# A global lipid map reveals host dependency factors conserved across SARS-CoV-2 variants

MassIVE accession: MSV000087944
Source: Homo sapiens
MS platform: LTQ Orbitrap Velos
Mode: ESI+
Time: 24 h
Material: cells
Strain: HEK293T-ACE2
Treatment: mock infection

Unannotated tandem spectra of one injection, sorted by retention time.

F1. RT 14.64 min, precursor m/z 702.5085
"183.9859","1000";"494.3687","11";"613.5057","11";"614.6392","11";"641.7076","13";"642.5646","23";"643.4690","19";"656.6486","12";"658.5341","15";"666.5945","13";"683.5916","68";"684.5858","125";"685.5749","13"

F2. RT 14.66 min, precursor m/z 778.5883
"183.9698","1000";"185.0639","255";"186.0974","102";"227.1976","26";"558.3940","19";"588.4283","18";"603.1719","19";"604.2827","24";"634.7027","27";"637.5227","35";"676.5110","17";"677.6539","17";"690.4252","35";"697.2028","23";"703.4565","22";"704.7157","19";"715.7777","26";"716.6779","36";"718.5428","107";"720.6898","26";"732.6204","32";"735.4817","42";"742.6750","39";"743.6334","25";"744.7037","36";"746.7450","22";"760.5032","438";"761.5292","117"

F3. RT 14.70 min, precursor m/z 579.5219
"501.6000","12";"503.3896","258";"518.8330","12";"519.5208","36";"521.3863","1000";"522.3807","11";"543.5168","20";"560.4803","31";"561.4630","102";"562.4299","11"

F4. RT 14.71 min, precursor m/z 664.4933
"171.1228","31";"183.9928","706";"283.1936","77";"495.4765","10";"496.3095","13";"551.4173","55";"552.3088","206";"604.4785","30";"606.6786","30";"607.5267","235";"608.3682","1000";"609.0628","41";"610.4715","11";"627.5228","11";"628.6172","12";"629.6047","14";"645.8148","61";"646.5764","110";"647.5119","34"

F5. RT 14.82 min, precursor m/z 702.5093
"184.0356","1000";"184.9498","11";"613.6077","19";"614.6384","15";"639.6856","16";"640.6603","23";"641.6649","21";"642.6169","48";"643.5709","18";"656.6733","18";"657.7013","14";"658.5906","13";"666.6230","34";"683.6371","147";"684.6080","230";"685.6198","38"

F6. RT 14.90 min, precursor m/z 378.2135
"97.1247","40";"99.1031","47";"109.1227","53";"111.1283","65";"113.1213","46";"121.0992","70";"123.1347","76";"141.0536","40";"155.1070","47";"183.1890","57";"206.2453","46";"248.2740","42";"250.2756","40";"290.2300","43";"304.2460","85";"315.2275","71";"316.2127","48";"318.3255","198";"319.3261","41";"320.2092","44";"321.3096","57";"332.3953","88";"336.2553","58";"342.2711","83";"343.2695","44";"359.3886","109";"360.2723","1000";"361.2717","215"

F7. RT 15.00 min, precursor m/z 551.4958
"121.1071","165";"122.0061","78";"123.0626","208";"124.0702","71";"125.0538","70";"135.1297","247";"136.0535","109";"137.0691","203";"138.0971","87";"149.1441","100";"151.1122","94";"209.1516","105";"219.1504","218";"220.2415","250";"221.2628","87";"237.1897","1000";"238.1890","987";"239.2013","676";"240.1855","550";"241.2424","88";"293.1328","114";"294.2042","147";"295.2172","123";"476.4976","177";"477.4725","92";"495.3879","315";"532.6016","89";"533.4303","342"

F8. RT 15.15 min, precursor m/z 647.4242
"367.1232","25";"379.4519","81";"423.1871","300";"479.2304","1000";"480.3851","41";"535.2747","906";"536.3358","46";"587.5506","40";"591.3483","541";"601.6709","33";"611.5709","53";"628.5526","100";"629.6015","258"

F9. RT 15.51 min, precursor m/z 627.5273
"149.0887","10";"157.0811","12";"173.1204","11";"188.1514","12";"189.1685","12";"202.2363","11";"203.2032","37";"204.1408","43";"205.2014","16";"213.1403","10";"265.2747","16";"266.3013","27";"269.2016","39";"270.3100","65";"271.2755","39";"339.3350","608";"340.3050","1000";"341.2642","687";"343.3522","12";"344.3068","25";"345.3244","16";"394.4054","24";"395.3350","25";"535.4964","13";"571.4455","21";"608.7302","13";"609.4839","92";"610.4203","28"

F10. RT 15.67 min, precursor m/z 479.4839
"111.1214","255";"123.0784","380";"125.0789","320";"127.0289","68";"137.0632","273";"139.1173","168";"151.1302","537";"153.1273","141";"163.1605","63";"165.0922","324";"179.1356","254";"191.1395","161";"193.1778","381";"207.1511","135";"221.1292","80";"233.1656","96";"235.2380","128";"277.2235","69";"319.2978","78";"335.3625","67";"417.3435","133";"419.3068","156";"421.3669","64";"435.4418","98";"443.4379","404";"460.4280","191";"461.3911","1000";"462.3043","79"

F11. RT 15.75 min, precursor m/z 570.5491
"121.0381","66";"123.0651","42";"127.1097","13";"135.1372","82";"137.1422","52";"139.1118","13";"144.1638","19";"149.0941","88";"153.1878","48";"163.1582","28";"173.2033","18";"177.1792","17";"187.0371","18";"207.1503","38";"225.1137","478";"253.2946","22";"254.2661","230";"272.2863","1000";"310.3097","12";"328.3695","121";"346.3455","22";"371.2419","15";"496.5521","123";"507.5757","17";"514.5446","34";"551.5403","15";"552.4867","68";"553.4567","19"

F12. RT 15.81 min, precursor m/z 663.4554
"184.0741","699";"185.0777","233";"186.0787","117";"384.3040","10";"439.2052","74";"440.2065","87";"495.2682","402";"496.2719","1000";"551.3318","211";"552.3347","990";"590.3510","18";"607.3965","40";"608.3984","356"

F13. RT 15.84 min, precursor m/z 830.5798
"183.9966","176";"305.2104","47";"349.3594","49";"369.0273","44";"394.4767","47";"550.6652","45";"623.7256","82";"645.6968","77";"656.5618","54";"672.7203","60";"674.7693","45";"714.5737","58";"740.8188","58";"741.9825","53";"743.0278","76";"743.6542","189";"755.4161","61";"768.0975","84";"768.8494","115";"770.5957","255";"772.8232","73";"784.7517","68";"794.0706","57";"794.9554","131";"795.8253","47";"811.9424","192";"812.7037","1000";"813.8523","90"

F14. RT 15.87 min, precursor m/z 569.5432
"121.1557","60";"123.1036","76";"125.0782","38";"135.0894","123";"137.1798","31";"139.0465","15";"144.1447","17";"149.1705","46";"153.1049","19";"160.1244","19";"163.1853","32";"165.2054","18";"172.1458","39";"177.2171","39";"225.2203","505";"243.2824","14";"254.3026","202";"254.9108","15";"272.2733","1000";"272.9587","14";"283.3495","19";"299.2430","18";"328.4080","99";"377.4414","19";"496.4602","114";"514.6244","24";"550.4745","14";"552.4946","20"

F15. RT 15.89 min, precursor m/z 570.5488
"121.0471","42";"122.0953","15";"123.0153","44";"125.0666","18";"135.0441","80";"136.0601","14";"137.0459","49";"144.1430","14";"149.0760","64";"151.0924","34";"153.0930","30";"163.1194","28";"172.1574","24";"173.1819","16";"207.2466","49";"225.1465","454";"226.1884","77";"254.2733","208";"255.2353","36";"272.2703","1000";"273.2677","195";"283.1973","29";"310.3086","17";"328.3177","133";"329.3484","19";"496.5188","99";"497.5844","35";"514.6046","28"

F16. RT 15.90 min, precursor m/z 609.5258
"141.0631","168";"143.0314","76";"155.1219","184";"169.1654","246";"183.0928","130";"185.1267","76";"199.0869","106";"223.1478","138";"225.1418","379";"239.1568","90";"241.1772","75";"263.2809","329";"265.1723","71";"281.0627","938";"293.2165","124";"311.2943","78";"367.4141","95";"369.2629","180";"497.1515","72";"521.4323","78";"535.3401","76";"549.5753","76";"551.5546","73";"552.3523","95";"553.2508","283";"573.3290","115";"591.3686","1000";"592.5220","96"

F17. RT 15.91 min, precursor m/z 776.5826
"184.0186","353";"504.3661","462";"521.4223","60";"522.3715","1000";"717.5667","24";"740.6601","11";"758.5492","130"

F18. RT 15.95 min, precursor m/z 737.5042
"184.0630","1000";"482.3208","58";"496.4741","110";"497.3956","93";"550.6185","35";"552.5826","48";"596.4834","37";"607.1198","61";"648.7216","38";"649.6392","36";"655.9986","37";"656.7848","36";"660.8071","35";"661.7059","41";"663.5229","50";"673.5912","35";"674.5801","33";"676.7433","39";"677.6210","101";"678.7045","71";"691.7022","57";"692.6236","51";"701.1012","52";"701.7595","68";"702.8782","39";"718.6383","445";"719.6003","532";"720.5687","230"

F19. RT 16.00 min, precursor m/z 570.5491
"121.1482","57";"123.1052","47";"125.1166","29";"135.0584","107";"149.1187","64";"151.1848","50";"153.1343","18";"163.1555","26";"171.1176","12";"177.1782","16";"195.1507","20";"207.2593","33";"209.1596","19";"225.1510","492";"254.2889","151";"271.2972","130";"272.2892","1000";"283.2447","18";"299.2945","13";"328.3527","132";"478.5735","13";"496.5675","105";"514.5538","29";"552.3343","24";"553.4974","21"

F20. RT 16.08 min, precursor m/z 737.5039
"183.9725","150";"185.1686","12";"227.1412","776";"228.1713","97";"255.2030","1000";"256.2141","151";"299.3644","29";"359.3386","11";"387.0607","18";"551.3759","23";"552.6899","32";"571.5498","11";"595.5739","20";"596.4990","61";"660.7709","13";"661.6385","13";"663.5117","15";"673.6083","14";"674.6492","20";"676.6564","31";"677.5811","42";"679.4908","25";"691.6719","23";"692.7039","12";"700.9312","16";"718.5236","112";"719.5364","216";"720.6110","78"

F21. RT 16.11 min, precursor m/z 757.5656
"95.0859","56";"109.1015","36";"123.0803","53";"135.1179","36";"155.0115","40";"179.7833","41";"184.0743","598";"185.0774","150";"186.0775","86";"195.0037","95";"204.1804","36";"207.9992","228";"273.2997","38";"289.7700","34";"365.9911","33";"419.6541","36";"423.6576","35";"436.1967","34";"550.4941","104";"563.5018","64";"570.5474","158";"571.5511","155";"572.4847","39";"572.5558","1000";"697.5941","38";"719.1324","37";"738.6404","34";"739.6390","38"

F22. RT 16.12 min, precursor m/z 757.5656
"184.0180","12";"570.5917","162";"571.5906","201";"572.5623","1000";"573.2220","16";"669.6605","14";"695.7593","11";"697.5486","18";"738.7176","38";"739.6315","89"

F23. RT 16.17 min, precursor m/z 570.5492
"121.0552","27";"123.0995","38";"135.0805","114";"137.0555","51";"149.1362","71";"151.1378","52";"153.1326","25";"157.1311","12";"158.2084","42";"163.1748","37";"172.1959","45";"177.1663","26";"187.1946","19";"195.1931","14";"198.2460","14";"207.1445","40";"223.1236","13";"225.1570","479";"226.2792","12";"254.2663","273";"271.2487","50";"272.2849","1000";"273.2855","14";"299.3282","13";"327.1843","15";"328.3503","114";"514.6554","22";"552.5477","20"

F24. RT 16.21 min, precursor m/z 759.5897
"433.2955","44";"554.6238","35";"559.4155","35";"571.7762","34";"572.5511","80";"573.5924","67";"574.5543","181";"587.6893","41";"600.3885","32";"605.6563","40";"618.5246","131";"619.2626","35";"636.3962","34";"641.4673","40";"659.9965","52";"671.7006","90";"685.5743","57";"697.1737","33";"697.8147","58";"699.7130","227";"702.7564","39";"713.7690","56";"715.1193","36";"716.3761","149";"723.6827","175";"724.5370","34";"741.5526","1000";"742.5523","100"

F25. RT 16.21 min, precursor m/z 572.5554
"121.0684","55";"123.0668","63";"125.0673","38";"135.0434","109";"136.0339","56";"137.1628","69";"149.0883","96";"150.0598","50";"151.0936","48";"153.0846","41";"158.1149","47";"159.2054","36";"163.0457","44";"173.1576","39";"207.1382","46";"208.1617","34";"225.1305","533";"226.1609","354";"254.2672","194";"255.2687","196";"272.2568","1000";"273.2752","946";"274.2582","105";"328.3205","96";"329.3082","125";"497.4349","190";"515.5767","42";"554.4718","39"

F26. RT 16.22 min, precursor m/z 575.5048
"93.0702","118";"95.0858","860";"97.0651","123";"97.1015","338";"107.0859","159";"109.1016","600";"111.0808","86";"111.1172","146";"119.0859","98";"121.1016","322";"123.1173","390";"133.1018","109";"135.1174","290";"137.1331","166";"147.1171","76";"149.1330","137";"151.1486","102";"161.1332","111";"163.1487","86";"165.1642","58";"219.2121","64";"237.2225","61";"239.2379","158";"245.2273","121";"313.2750","824";"339.2904","71";"367.2855","82";"575.5016","1000"

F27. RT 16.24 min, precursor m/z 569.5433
"121.1230","34";"122.1600","15";"135.1139","52";"137.1657","36";"143.1448","10";"149.1224","34";"150.1671","26";"151.1994","41";"153.2023","31";"158.1835","42";"163.1813","37";"165.2042","37";"177.1816","17";"207.2310","29";"209.1520","13";"212.2092","15";"225.2427","460";"237.2801","12";"254.2414","188";"272.2675","1000";"299.3561","14";"459.4944","13";"496.6672","98";"514.9188","23";"552.5651","18"

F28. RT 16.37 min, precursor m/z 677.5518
"102.0608","29";"160.2032","32";"184.0741","1000";"185.0776","281";"186.0785","114";"204.2050","31";"227.8115","29";"268.2511","31";"306.0539","29";"326.6989","31";"425.5006","29";"427.7250","32";"431.1986","30";"496.9725","32";"570.0239","30";"584.0035","34";"673.5375","36"

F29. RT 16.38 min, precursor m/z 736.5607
"183.9984","236";"311.2914","23";"339.3245","26";"340.1886","24";"341.2012","33";"359.2914","26";"450.3502","31";"463.9917","20";"550.4415","41";"551.6237","153";"563.5574","39";"570.7102","59";"571.7761","30";"595.5555","1000";"658.7014","19";"659.5930","24";"673.6807","50";"676.5284","18";"678.0527","126";"678.6625","241";"690.6481","18";"691.6797","41";"692.5063","19";"700.5432","47";"701.6495","33";"717.9229","192";"718.5676","984";"719.5870","198"

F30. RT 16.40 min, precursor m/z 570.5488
"121.0743","51";"135.1763","118";"137.1291","40";"138.1437","11";"139.1453","11";"153.1600","23";"163.2110","14";"200.1415","10";"225.1725","576";"253.2168","35";"254.2976","241";"272.3090","1000";"273.2968","23";"328.3095","146";"346.3563","19";"384.4357","10";"478.0708","19";"496.5190","136";"552.6484","41"

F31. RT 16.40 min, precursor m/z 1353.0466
"674.1640","21";"675.5095","624";"676.5853","33";"677.8011","84";"678.5190","669";"689.5833","22";"692.0677","17";"692.6915","44";"802.6138","14";"858.4780","37";"859.8143","39";"861.4220","1000";"862.1765","23";"1293.9419","15"

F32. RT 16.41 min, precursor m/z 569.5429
"121.1610","70";"123.0228","70";"125.0452","29";"135.0410","141";"137.0809","78";"149.1049","100";"151.0712","46";"153.1488","62";"158.1427","40";"163.1690","55";"207.1961","59";"225.1258","625";"253.2250","105";"254.2668","216";"270.3302","44";"271.2503","401";"272.2565","1000";"283.3177","40";"326.3526","44";"327.3301","60";"328.2895","135";"355.2855","31";"369.3719","44";"495.5293","56";"496.5164","103";"550.4562","28";"551.3849","117";"552.5590","34"

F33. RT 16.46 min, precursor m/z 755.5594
"184.0741","1000";"185.0777","124";"570.5495","117"

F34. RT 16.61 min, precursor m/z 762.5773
"184.0735","329";"450.2542","43";"476.3005","35";"478.1952","33";"491.2690","26";"522.3922","76";"549.4316","29";"550.3295","223";"563.5656","179";"576.6126","74";"577.6198","303";"603.6796","28";"605.2324","110";"619.9918","33";"621.5184","1000";"661.5348","103";"674.6328","45";"700.7253","45";"702.6244","125";"703.4548","54";"704.5255","118";"716.8032","42";"718.7589","34";"726.6571","89";"727.6033","30";"743.7503","188";"744.6152","542";"745.6756","141"

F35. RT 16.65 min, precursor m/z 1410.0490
"703.2379","16";"704.5712","1000";"705.5367","983";"706.5106","192";"718.5531","132";"719.5592","159";"720.5204","26";"789.5826","11";"790.5941","10";"887.5829","59";"888.6071","56";"889.6523","15";"1349.3358","17";"1350.0093","41";"1350.9388","20"

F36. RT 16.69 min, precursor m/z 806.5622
"183.9904","1000";"185.0350","300";"186.0685","106";"450.3363","15";"494.4481","11";"552.2016","13";"578.1780","23";"665.5623","11";"724.7482","12";"746.5997","43";"770.7007","11";"787.7079","26";"788.6700","83";"789.6205","15"

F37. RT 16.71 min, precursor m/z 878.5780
"610.4927","49";"663.6434","49";"707.6774","53";"726.5992","107";"727.5385","47";"746.9550","65";"760.5362","53";"775.7172","59";"776.5146","54";"777.9669","54";"779.7703","85";"784.9259","61";"789.6352","57";"797.7726","98";"815.7189","80";"816.8247","65";"818.5696","352";"819.5465","216";"820.7247","115";"825.7059","65";"833.3964","56";"834.5573","50";"842.4551","125";"843.2244","71";"846.5353","46";"859.7544","313";"860.7864","1000";"861.8610","52"

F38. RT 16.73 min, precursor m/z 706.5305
"184.0555","1000";"185.0833","263";"186.0592","104"

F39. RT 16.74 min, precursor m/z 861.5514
"283.0381","56";"284.0193","33";"285.3377","34";"519.5266","49";"541.5370","34";"557.3995","33";"600.5764","36";"601.4683","441";"627.7191","32";"671.5010","89";"729.4425","63";"731.5168","57";"747.6770","58";"757.6164","48";"767.0392","37";"773.7783","35";"783.5470","40";"787.5598","55";"798.8100","36";"799.7959","95";"801.4614","172";"803.6884","89";"815.6921","48";"824.7863","50";"825.8900","75";"827.8311","50";"843.4453","1000";"844.5859","169"

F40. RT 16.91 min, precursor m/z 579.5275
"121.0406","67";"123.0892","107";"135.0194","128";"136.0995","52";"137.0658","101";"138.0650","57";"149.1531","101";"150.0712","48";"151.0917","100";"152.1288","45";"163.1025","92";"164.2032","48";"165.0721","93";"166.1359","49";"221.1765","81";"222.1967","63";"239.2373","566";"240.1890","409";"247.2327","195";"248.2137","205";"265.2190","958";"266.2368","1000";"267.2095","95";"321.2769","261";"322.2818","359";"323.2844","75";"504.5097","294";"505.5019","49"

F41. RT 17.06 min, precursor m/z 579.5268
"121.0434","76";"123.0606","98";"135.1597","179";"136.1158","66";"137.1029","121";"138.0422","56";"149.1091","120";"150.1017","62";"151.0896","86";"152.0931","56";"165.1635","78";"219.1645","61";"221.2202","56";"237.1643","184";"238.2130","169";"239.1915","460";"240.2637","403";"247.2639","212";"248.2141","167";"249.2863","54";"265.2491","1000";"266.2276","923";"267.2035","145";"268.2143","95";"321.2517","118";"322.2757","145";"504.5520","262";"522.5127","55"

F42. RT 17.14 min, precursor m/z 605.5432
"135.1616","156";"136.0621","94";"149.1924","67";"150.1255","58";"154.1310","27";"163.0809","79";"164.1411","39";"165.1976","72";"166.1860","41";"205.1938","27";"224.1581","24";"247.2585","162";"248.2581","235";"249.2404","89";"265.2753","900";"266.2531","1000";"267.2520","497";"321.2445","143";"322.2903","254";"323.2767","167";"325.4047","40";"530.5550","62";"531.5209","248";"543.5854","30";"548.5527","59";"549.5380","168";"587.6403","130";"588.6053","35"

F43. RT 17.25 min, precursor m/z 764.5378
"95.0852","25";"97.8985","13";"106.9019","14";"123.0806","14";"179.8333","13";"184.0741","1000";"185.0764","29";"245.9548","12";"257.8347","13";"410.4676","13";"411.8022","13";"427.9649","13";"442.7355","12";"454.9329","16";"476.7347","13";"577.5179","30";"578.5217","62";"579.5270","213";"581.4547","41";"604.3790","14";"621.4892","14";"623.4965","177";"652.8282","14";"679.7179","18";"706.0715","14";"714.4705","15";"761.8522","21"

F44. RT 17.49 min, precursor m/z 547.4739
"93.0701","93";"95.0858","428";"97.0650","30";"97.1014","296";"107.0857","102";"109.1015","229";"111.0809","53";"111.1171","165";"113.0962","24";"121.1016","414";"123.1172","198";"125.0963","30";"125.1330","30";"127.1119","33";"133.0864","22";"135.1173","370";"137.1330","154";"139.1121","36";"149.1330","197";"151.1486","54";"153.1278","58";"163.1487","83";"167.1436","38";"177.1637","29";"219.2116","175";"237.2221","405";"529.5119","25";"547.4706","1000"

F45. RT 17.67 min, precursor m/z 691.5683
"125.0002","18";"184.0740","1000";"184.0979","11";"184.1030","13";"185.0777","288";"186.0785","129"

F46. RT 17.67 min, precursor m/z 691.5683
"184.0556","1000";"185.1501","312";"186.1637","139";"549.7405","11";"550.5812","26";"629.5526","12";"631.6940","10";"633.5153","10";"635.4519","16";"645.8677","16";"655.7148","19";"659.5359","13";"672.0134","13";"673.4650","278";"674.3845","36"

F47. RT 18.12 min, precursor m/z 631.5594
"145.0346","132";"160.1839","106";"163.1735","175";"164.1760","133";"175.2278","142";"176.1244","116";"177.1068","141";"178.2002","123";"189.2120","118";"190.2429","110";"202.2329","103";"203.2182","101";"205.2091","108";"217.1877","109";"268.3131","190";"272.2787","236";"289.2934","174";"290.3295","315";"328.3737","125";"341.2872","188";"345.3224","355";"346.3151","1000";"347.3182","543";"556.7259","111";"557.6840","217";"575.6882","104";"613.6959","404";"614.7432","106"

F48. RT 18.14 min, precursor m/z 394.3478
"109.0759","34";"134.1518","56";"147.1369","35";"151.1994","53";"154.8523","24";"198.1117","29";"221.1757","47";"227.2468","21";"252.1916","23";"253.2448","33";"264.2741","23";"273.0217","50";"278.2444","47";"279.0980","23";"301.3351","26";"306.2536","24";"322.3322","99";"323.3885","583";"332.3206","111";"334.3129","65";"349.3413","19";"350.0213","25";"352.2947","34";"358.2339","144";"359.4258","78";"376.2119","1000";"377.2334","265";"385.3853","27"

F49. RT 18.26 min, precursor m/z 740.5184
"184.0366","214";"313.3124","14";"314.3837","14";"557.4983","168";"597.6351","167";"598.5784","525";"599.5244","1000";"679.9008","11";"681.4102","742";"721.5949","40";"722.5803","33"

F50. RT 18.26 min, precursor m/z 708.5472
"125.0002","11";"184.0742","1000";"185.0778","248";"186.0787","104";"708.5396","74"

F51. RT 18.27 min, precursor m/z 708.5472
"184.0272","1000";"184.9987","256";"185.9999","91";"350.2285","197";"359.2792","69";"583.5363","16";"584.5339","25";"663.4785","31";"689.5384","29";"690.5427","68"
